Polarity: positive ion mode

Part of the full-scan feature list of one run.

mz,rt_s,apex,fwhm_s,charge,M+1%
615.555,1011,6.8e1,4,-,-
721.590,1011,4.9e1,4,-,-
391.289,1011,4.8e1,5,-,-
686.688,1011,4.0e1,4,-,-
186.147,1011,2.4e1,4,-,-
546.499,1012,7.9e1,11,-,-
701.650,1012,4.5e1,3,-,-
443.335,1012,4.2e1,5,-,-
696.715,1012,2.4e1,7,-,-
505.421,1012,1.6e1,5,-,-
537.514,1012,5.9e1,3,-,-
599.503,1012,4.3e1,3,-,-
720.774,1012,2.5e1,3,-,-
688.654,1013,8.9e1,5,-,-
659.619,1013,6.1e1,10,-,-
103.958,1013,2.4e1,4,-,-
494.468,1013,5.9e1,4,-,-
763.607,1013,2.1e1,4,-,-
682.633,1014,6.1e1,4,-,-
745.704,1014,2.2e1,5,-,-
774.737,1014,1.7e1,4,-,-
672.645,1014,8.5e1,11,-,-
600.564,1014,6.4e1,5,-,-
129.989,1014,4.0e1,6,-,-
600.545,1015,7.7e1,5,-,-
597.469,1015,3.2e1,3,-,-
603.557,1015,8.5e1,6,-,-
631.583,1015,7.0e1,5,-,-
686.719,1015,3.6e1,4,-,-
716.689,1016,6.1e1,6,-,-
500.417,1016,2.1e1,4,-,-
401.923,1016,2.6e1,4,-,-
670.630,1017,6.3e1,5,-,-
414.267,1017,6.1e1,5,-,-
532.472,1017,5.5e1,4,-,-
627.543,1017,4.1e1,3,-,-
537.890,1017,2.7e1,3,-,-
510.490,1017,7.9e1,4,-,-
661.642,1017,7.0e1,6,-,-
102.088,1017,2.7e1,6,-,-
643.585,1018,5.3e1,3,-,-
547.486,1018,5.0e1,5,-,-
551.525,1018,7.1e1,5,-,-
545.488,1018,4.6e1,11,-,-
558.504,1019,6.7e1,4,-,-
585.487,1019,4.4e1,4,-,-
705.734,1019,3.3e1,4,-,-
698.644,1020,8.8e1,4,-,-
129.990,1020,4.4e1,8,-,-
682.587,1020,3.2e1,3,-,-
685.659,1020,3.0e1,4,-,-
557.442,1020,2.6e1,6,-,-
600.549,1020,7.8e1,4,-,-
498.901,1020,7.4e1,4,-,-
544.463,1021,4.6e1,4,-,-
355.283,1021,3.5e1,3,-,-
754.708,1021,2.0e1,5,-,-
443.334,1021,5.9e1,5,-,-
530.466,1021,5.1e1,7,-,-
429.304,1023,2.8e1,3,-,-
702.677,1023,7.3e1,5,-,-
469.927,1023,6.7e1,7,-,-
569.566,1024,8.6e1,4,-,-
508.476,1024,8.2e1,7,-,-
714.687,1024,6.3e1,5,-,-
699.648,1024,4.9e1,5,-,-
838.816,1024,4.8e1,7,-,-
496.475,1024,8.3e1,8,-,-
539.518,1024,8.1e1,7,-,-
682.647,1024,7.0e1,4,-,-
715.658,1024,4.5e1,5,-,-
744.752,1024,4.0e1,4,-,-
102.083,1024,2.6e1,6,-,-
706.710,1025,7.7e1,3,-,-
146.985,1025,5.1e1,8,-,-
733.725,1025,2.9e1,7,-,-
507.480,1025,3.6e1,4,-,-
466.441,1025,3.2e1,5,-,-
556.570,1026,6.2e1,4,-,-
683.618,1026,4.9e1,4,-,-
429.307,1026,2.8e1,3,-,-
639.608,1027,8.2e1,4,-,-
702.401,1027,6.2e1,4,-,-
615.556,1027,5.9e1,6,-,-
519.462,1027,4.2e1,4,-,-
701.387,1027,8.2e1,8,-,-
766.507,1027,4.4e1,4,-,-
728.737,1027,4.3e1,4,-,-
669.662,1027,4.2e1,5,-,-
734.766,1029,8.4e1,7,-,-
714.681,1029,6.5e1,4,-,-
102.091,1029,3.1e1,4,-,-
466.425,1029,4.2e1,4,-,-
768.708,1029,3.2e1,6,-,-
661.634,1030,8.7e1,7,-,-
529.383,1030,2.8e1,3,-,-
713.680,1030,3.2e1,5,-,-
597.479,1030,3.1e1,2,-,-
543.453,1030,2.5e1,5,-,-
549.511,1031,8.4e1,6,-,-
